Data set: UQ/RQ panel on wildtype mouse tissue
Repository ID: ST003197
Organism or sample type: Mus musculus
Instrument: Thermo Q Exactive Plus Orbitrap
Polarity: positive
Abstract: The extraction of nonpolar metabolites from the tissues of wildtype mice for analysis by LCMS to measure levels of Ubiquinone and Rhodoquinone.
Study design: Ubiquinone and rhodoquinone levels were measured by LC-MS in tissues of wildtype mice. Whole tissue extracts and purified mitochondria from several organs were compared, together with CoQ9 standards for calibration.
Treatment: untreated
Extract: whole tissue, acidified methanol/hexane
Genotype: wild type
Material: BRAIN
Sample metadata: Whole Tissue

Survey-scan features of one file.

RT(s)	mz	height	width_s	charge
1	845.533	2.7e4	1	-
1	819.574	8.6e4	4	-
2	877.516	5.1e4	2	-
2	761.301	3.4e4	1	-
2	908.521	6.0e4	2	-
2	863.522	3.6e4	1	-
2	623.510	3.0e4	2	-
2	820.589	6.7e4	3	-
3	803.550	6.3e4	5	-
3	850.494	3.8e4	4	-
3	800.538	3.6e4	2	-
3	857.530	3.0e4	2	-
3	821.597	2.8e4	2	-
3	761.301	2.8e4	1	-
3	793.246	6.5e4	5	-
3	869.485	3.4e4	2	-
4	862.523	4.8e4	4	-
4	848.460	4.7e4	2	-
4	623.505	3.1e4	11	-
4	929.773	2.8e4	2	-
4	755.563	6.6e4	1	-
4	861.505	4.9e4	2	-
4	787.472	3.1e4	2	-
4	824.478	2.5e4	1	-
4	856.568	7.9e4	1	-
4	874.493	4.4e4	6	-
4	776.709	2.6e4	1	-
5	820.592	7.1e4	1	-
5	792.065	3.7e4	3	-
5	926.517	2.5e4	1	-
5	883.508	3.7e4	1	-
5	620.435	2.6e4	14	-
6	755.565	7.3e4	4	-
6	800.538	3.9e4	1	-
6	850.478	4.2e4	1	-
6	793.247	5.8e4	1	-
6	866.475	3.1e4	5	-
7	850.494	3.7e4	1	-
7	883.524	4.1e4	2	-
7	877.524	4.8e4	4	-
7	787.475	3.2e4	2	-
7	823.478	2.8e4	3	-
7	918.537	2.6e4	4	-
7	926.517	2.7e4	2	-
7	717.581	2.5e4	2	-
7	831.526	8.1e4	1	-
7	856.577	7.8e4	5	-
7	655.561	2.6e4	3	-
7	866.463	2.6e4	1	-
8	610.182	2.4e4	9	-
8	862.523	4.4e4	2	-
8	792.161	3.4e4	1	-
8	844.513	3.1e4	2	-
8	822.479	3.8e4	7	-
9	678.488	2.4e4	1	-
9	847.478	6.1e4	3	-
9	800.538	4.5e4	2	-
9	929.774	3.2e4	5	-
9	861.518	4.7e4	18	-
9	824.472	2.5e4	2	-
9	761.816	3.2e4	14	-
9	898.487	3.4e4	5	-
9	801.532	2.6e4	2	-
9	755.561	7.6e4	9	-
10	877.525	4.8e4	1	-
10	819.577	7.4e4	6	-
10	875.502	2.4e4	1	-
10	760.809	6.5e4	8	-
10	848.480	3.6e4	2	-
10	926.515	2.8e4	2	-
10	850.493	3.8e4	2	-
10	857.534	3.6e4	2	-
10	866.475	3.1e4	5	-
10	856.563	8.3e4	2	-
10	788.027	3.0e4	2	-
11	803.548	5.3e4	3	-
11	708.518	2.5e4	1	-
11	820.603	5.5e4	1	-
11	714.551	4.3e4	1	-
11	908.522	4.9e4	13	-
11	821.597	2.8e4	2	-
11	824.479	2.6e4	1	-
12	822.478	4.0e4	3	-
12	856.577	6.5e4	2	-
12	942.479	3.3e4	3	-
12	717.561	2.7e4	1	-
12	847.482	4.7e4	11	1
12	803.559	4.9e4	6	-
12	877.525	4.4e4	5	-
12	820.591	7.2e4	3	-
12	708.508	2.4e4	3	-
13	883.520	3.9e4	12	-
13	890.465	3.8e4	1	-
13	820.605	6.8e4	1	-
13	705.564	3.7e4	3	-
13	761.302	3.2e4	2	-
13	792.063	2.9e4	2	-
13	686.205	2.5e4	2	-
13	844.525	3.2e4	1	-
13	869.480	4.5e4	20	-
13	862.523	4.1e4	7	-
13	819.581	6.8e4	4	-
14	800.541	5.1e4	5	-
14	708.519	2.7e4	1	-
14	914.449	2.5e4	2	-
14	793.038	3.0e4	2	-
14	773.581	5.0e4	5	-
14	848.467	2.5e4	2	-
15	792.061	3.4e4	2	-
15	789.545	7.3e4	2	-
15	761.301	2.9e4	1	-
15	844.532	4.3e4	1	-
15	849.476	2.4e4	2	-
15	831.533	8.1e4	2	-
15	801.541	2.6e4	1	-
16	876.512	7.5e4	3	-
16	881.517	6.7e4	5	-
16	600.502	2.7e4	4	-
16	831.542	7.2e4	1	-
16	844.520	3.8e4	1	1
16	942.479	3.1e4	5	-
16	768.320	6.4e4	20	-
16	824.473	2.8e4	1	1
16	863.494	2.6e4	1	-
17	877.518	4.4e4	1	-
17	883.512	3.4e4	1	-
17	715.544	2.6e4	5	-
17	610.182	2.9e4	12	-
17	926.517	2.6e4	1	-
17	898.487	2.9e4	8	-
17	857.533	4.5e4	2	-
17	890.461	4.9e4	12	-
17	792.061	2.6e4	1	-
18	820.577	6.1e4	2	-
18	844.527	4.2e4	1	-
18	817.547	4.1e4	4	-
18	894.487	2.9e4	2	-
18	819.580	5.5e4	4	-
18	929.771	2.9e4	11	-
18	862.518	4.2e4	3	-
18	705.565	3.2e4	6	-
18	634.449	2.5e4	10	-
18	848.465	2.4e4	1	-
18	876.515	7.2e4	2	-
18	886.556	5.9e4	3	-
18	903.584	2.5e4	1	-
18	831.550	7.3e4	1	-
18	823.481	3.8e4	14	-
18	714.545	5.9e4	10	-
18	792.057	3.5e4	5	-
19	857.547	3.6e4	1	-
19	800.521	5.8e4	1	-
19	848.483	2.8e4	2	-
19	803.549	4.7e4	1	-
19	773.586	4.9e4	1	-
19	906.590	5.1e4	2	-
19	877.523	3.8e4	1	-
20	856.577	7.3e4	1	-
20	883.522	3.4e4	2	-
20	886.556	5.9e4	1	-
20	773.576	4.7e4	2	-
20	708.513	2.9e4	10	-
20	796.033	4.8e4	14	-
20	925.511	3.5e4	8	-
20	863.492	3.0e4	1	-
20	789.532	5.6e4	3	-
20	803.561	5.2e4	3	-
20	717.575	2.7e4	1	-
20	823.473	2.6e4	2	-
20	845.527	2.6e4	2	-
20	910.545	5.6e4	6	-
20	714.552	5.2e4	1	-
20	910.556	5.6e4	2	-
21	856.566	7.0e4	2	-
21	800.527	5.8e4	2	1
21	866.471	4.1e4	6	-
21	877.523	3.7e4	3	-
21	868.476	8.1e4	26	-
21	803.541	5.3e4	2	-
21	822.479	4.8e4	7	-
21	861.507	4.5e4	3	-
21	908.520	4.1e4	6	-
21	874.491	3.8e4	20	-
21	886.552	6.2e4	9	-
21	620.434	2.9e4	6	-
21	789.545	7.5e4	3	-
21	792.308	5.6e4	1	-
21	848.478	3.1e4	2	-
21	776.265	2.9e4	1	-
21	867.475	2.6e4	2	-
21	875.498	2.5e4	7	-
22	876.515	7.2e4	2	-
22	822.455	5.0e4	2	-
22	844.530	3.7e4	2	-
22	789.534	5.7e4	1	-
22	768.928	4.0e4	2	-
22	844.514	3.6e4	5	-
22	882.533	5.9e4	1	-
22	878.574	4.3e4	2	-
23	883.516	3.2e4	1	-
